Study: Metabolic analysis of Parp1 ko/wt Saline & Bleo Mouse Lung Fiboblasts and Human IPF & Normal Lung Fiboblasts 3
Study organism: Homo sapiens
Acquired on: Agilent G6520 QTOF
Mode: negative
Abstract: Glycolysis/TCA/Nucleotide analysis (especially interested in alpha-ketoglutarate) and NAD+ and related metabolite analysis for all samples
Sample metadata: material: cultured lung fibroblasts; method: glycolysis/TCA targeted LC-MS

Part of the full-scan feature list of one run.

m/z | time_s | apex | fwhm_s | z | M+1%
208.070 | 1880 | 1.7e3 | 199 | - | -
983.998 | 1900 | 2.0e3 | 110 | - | -
241.216 | 1902 | 1.7e3 | 57 | - | -
194.906 | 1913 | 1.7e3 | 23 | - | -
258.920 | 1920 | 1.9e3 | 174 | - | -
136.891 | 1956 | 1.7e3 | 44 | - | -
996.011 | 1970 | 2.0e5 | 6 | 1 | 22
805.984 | 1970 | 1.2e5 | 4 | 1 | 17
1040.037 | 1970 | 4.1e4 | 70 | 1 | 30
705.990 | 1970 | 1.7e4 | 192 | - | -
727.992 | 1970 | 1.4e4 | 16 | - | -
939.999 | 1970 | 1.0e4 | 4 | 1 | 23
896.014 | 1970 | 9.4e3 | 4 | 1 | 25
827.985 | 1970 | 4.7e3 | 36 | 1 | 18
959.978 | 1970 | 3.2e3 | 176 | - | -
1176.233 | 1970 | 2.1e3 | 4 | 1 | 37
715.972 | 1970 | 1.8e3 | 4 | - | -
176.044 | 1983 | 1.9e3 | 143 | - | -
248.042 | 2007 | 1.8e3 | 65 | - | -
210.933 | 2013 | 1.6e3 | 9 | - | -
